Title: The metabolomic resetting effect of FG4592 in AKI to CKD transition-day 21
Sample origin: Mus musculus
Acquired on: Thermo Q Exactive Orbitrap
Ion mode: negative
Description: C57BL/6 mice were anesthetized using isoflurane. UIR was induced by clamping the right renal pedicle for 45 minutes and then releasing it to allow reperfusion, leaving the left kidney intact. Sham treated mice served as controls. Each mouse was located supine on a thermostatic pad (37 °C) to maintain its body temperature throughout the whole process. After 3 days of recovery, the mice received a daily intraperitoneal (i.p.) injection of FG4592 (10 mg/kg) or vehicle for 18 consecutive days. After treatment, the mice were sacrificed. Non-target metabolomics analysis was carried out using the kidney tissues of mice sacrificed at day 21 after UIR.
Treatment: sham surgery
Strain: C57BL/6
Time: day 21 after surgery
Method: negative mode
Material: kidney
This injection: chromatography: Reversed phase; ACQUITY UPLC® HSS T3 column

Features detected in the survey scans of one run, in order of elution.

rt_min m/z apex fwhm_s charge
8.52 164.071 5.8e5 13 -
8.52 137.023 3.2e5 12 -
8.53 433.115 3.7e4 4 -
8.54 333.008 5.0e5 4 1
8.54 255.053 1.6e5 3 -
8.54 265.029 5.7e4 4 -
8.55 210.113 1.4e5 4 -
8.56 487.307 7.3e4 3 -
8.56 514.326 7.2e4 3 1
8.56 212.129 3.2e4 4 -
8.58 109.003 5.4e5 4 -
8.58 348.149 3.5e4 4 -
8.60 267.044 5.9e4 4 -
8.61 187.087 2.1e5 4 -
8.62 164.071 5.9e5 3 -
8.62 131.034 2.6e5 203 -
8.62 228.160 5.2e4 12 -
8.62 198.113 4.7e4 4 -
8.62 363.019 3.7e4 3 -
8.63 116.034 2.5e5 12 -
8.64 117.018 3.1e5 23 1
8.65 355.141 2.8e5 4 1
8.65 415.198 5.1e4 8 -
8.65 109.003 5.5e5 6 -
8.65 167.931 5.7e4 66 -
8.65 401.219 4.0e4 6 -
8.69 399.207 8.7e4 5 -
8.70 182.093 4.3e4 138 -
8.71 309.102 3.2e4 6 -
8.72 242.140 4.3e4 10 -
8.72 410.223 4.2e4 4 -
8.72 87.007 4.3e5 6 -
8.72 348.149 6.3e4 4 -
8.72 225.007 4.0e4 3 -
8.73 153.867 6.8e4 71 -
8.73 373.151 4.2e4 2 -
8.75 173.117 9.9e4 43 -
8.75 224.056 5.1e4 4 -
8.75 183.102 4.3e4 13 -
8.76 164.071 6.3e5 9 -
8.76 353.155 1.5e5 3 -
8.76 424.238 4.5e4 5 -
8.76 712.792 3.5e4 3 -
8.77 124.039 3.4e5 11 -
8.77 134.895 4.3e4 6 -
8.78 122.023 4.9e5 25 -
8.78 136.998 2.0e5 33 1
8.78 269.140 3.8e4 13 -
8.79 432.225 4.8e4 9 -
8.80 87.007 4.5e5 4 -
8.80 369.229 2.7e5 14 1
8.80 148.043 2.1e5 134 -
8.80 323.125 3.3e4 3 -
8.80 277.120 3.1e4 3 -
8.81 198.113 6.6e4 6 -
8.83 181.053 4.3e4 4 -
8.84 191.068 4.7e5 4 1
8.84 389.059 1.4e5 4 1
8.84 270.172 4.0e4 5 -
8.86 148.043 2.3e5 9 -
8.86 294.954 3.3e4 82 -
8.87 164.071 6.3e5 6 -
8.87 124.039 3.5e5 8 -
8.87 135.044 2.1e5 8 1
8.87 397.191 3.3e4 7 -
8.87 265.145 3.1e4 37 -
8.88 158.978 4.4e5 110 -
8.88 286.167 5.8e4 5 -
8.88 260.097 3.9e4 4 -
8.89 122.023 4.9e5 7 -
8.89 134.895 5.1e4 5 -
8.89 414.214 4.5e4 5 -
8.89 251.104 3.2e4 4 -
8.91 424.238 4.1e4 4 -
8.92 109.003 5.8e5 7 -
8.92 382.191 7.2e4 5 -
8.92 359.151 5.3e4 4 -
8.93 202.090 1.8e5 4 1
8.93 227.129 8.2e4 51 -
8.93 229.144 5.8e4 16 -
8.93 253.145 4.9e4 10 -
8.94 243.160 4.7e4 26 -
8.95 200.129 1.8e5 4 1
8.95 222.113 7.6e4 8 -
8.95 361.203 7.6e4 4 -
8.96 337.040 5.7e4 4 -
8.98 313.121 1.1e5 9 -
8.98 207.069 3.5e4 3 -
8.99 243.124 6.0e4 6 -
8.99 131.034 2.7e5 44 -
8.99 366.196 8.3e4 4 -
8.99 410.222 6.9e4 8 -
8.99 298.167 4.9e4 4 -
8.99 181.086 3.7e4 12 -
9.00 389.162 5.1e4 5 -
9.02 124.039 3.4e5 5 -
9.02 300.182 1.0e5 10 -
9.02 607.253 5.2e4 4 2
9.02 357.240 2.7e5 5 1
9.02 380.212 5.8e4 6 -
9.02 401.219 3.5e4 8 -
9.03 420.236 1.5e5 4 1
9.03 375.132 6.4e4 4 -
9.03 441.202 3.7e4 3 -
9.03 393.217 3.5e4 5 -
9.05 399.207 1.0e5 5 -
9.05 421.138 3.8e4 4 -
9.05 277.146 3.6e4 12 -
9.05 163.014 3.2e4 82 -
9.05 224.129 1.8e5 5 1
9.06 257.176 3.2e4 16 -
9.07 174.055 6.1e4 4 -
9.07 241.145 5.4e4 19 -
9.07 172.061 3.7e4 74 -
9.08 109.003 6.5e5 10 -
9.09 180.989 6.5e4 13 -
9.09 578.232 4.2e4 3 -
9.09 255.161 3.2e4 28 -
9.09 96.959 3.1e4 10 -
9.10 413.222 6.4e4 7 -
9.10 414.214 4.7e4 4 -
9.10 401.089 4.3e4 4 -
9.12 122.023 4.8e5 6 -
9.12 240.994 5.4e4 3 -
9.12 394.227 4.5e4 4 -
9.12 164.071 6.4e5 14 -
9.12 244.986 1.5e5 12 -
9.12 349.003 4.7e4 4 -
9.12 161.023 4.0e4 70 -
9.12 180.059 3.6e4 67 -
9.13 406.022 6.6e4 4 -
9.13 152.045 3.1e4 29 -
9.15 352.181 9.9e4 4 -
9.15 392.212 3.4e4 22 -
9.15 606.246 4.4e5 3 2
9.16 245.049 8.2e4 3 -
9.16 396.207 5.5e4 10 -
9.16 404.266 5.5e4 3 -
9.16 230.057 4.2e4 7 -
9.17 151.014 8.6e4 122 -
9.17 275.097 6.0e4 5 -
9.17 316.213 4.5e4 10 -
9.18 465.146 9.3e4 5 1
9.18 447.189 3.7e4 6 -
9.19 225.080 7.4e4 4 -
9.19 294.139 4.1e4 3 -
9.20 229.054 3.8e5 7 -
9.20 381.196 2.1e5 6 1
9.21 369.229 1.5e5 8 1
9.21 355.141 4.3e4 3 -
9.22 87.007 4.5e5 72 -
9.23 364.181 5.3e4 5 -
9.23 269.140 4.3e4 7 -
9.23 598.230 4.2e4 3 -
9.24 607.254 2.9e5 4 2
9.24 397.227 2.6e5 8 1
9.24 315.175 1.4e5 4 -
9.24 337.039 6.3e4 4 -
9.24 259.113 6.3e4 4 -
9.24 347.245 4.0e4 7 -
9.24 397.191 3.4e4 6 -
9.25 369.196 3.7e5 4 1
9.25 115.039 1.2e5 417 -
9.25 408.207 5.7e4 4 -
9.25 326.018 3.7e4 26 -
9.26 222.113 1.8e5 5 1
9.26 371.136 5.1e4 4 -
9.26 440.164 5.0e4 3 -
9.26 256.156 4.3e4 5 -
9.26 172.040 3.2e4 12 -
9.26 341.115 3.1e4 6 -
9.27 349.003 1.2e5 4 -
9.28 387.203 7.3e4 5 -
9.28 366.196 6.4e4 5 -
9.28 185.118 5.3e4 53 -
9.30 360.149 3.2e4 3 -
9.30 122.023 5.0e5 33 1
9.30 129.054 2.3e5 186 -
9.30 343.141 4.8e4 4 -
9.32 124.039 3.7e5 18 -
9.33 321.044 1.0e5 4 -
9.33 242.944 3.1e4 105 -
9.34 136.890 6.2e5 73 -
9.36 248.129 3.1e4 3 -
9.37 413.223 7.5e4 7 -
9.38 109.003 6.9e5 29 -
9.38 222.113 2.3e5 5 -
9.38 399.207 1.2e5 5 -
9.38 178.123 3.5e4 5 -
9.38 152.045 3.5e4 6 -
9.38 394.228 3.2e4 12 -
9.39 136.890 7.6e5 9 -
9.39 177.902 1.4e5 74 -
9.39 196.984 4.8e4 128 -
9.39 218.986 3.6e4 7 -
9.40 136.998 2.4e5 36 -
9.40 408.167 7.3e4 4 -
9.40 246.117 6.6e4 4 -
9.40 382.190 4.1e4 3 -
9.40 198.113 3.2e4 12 -
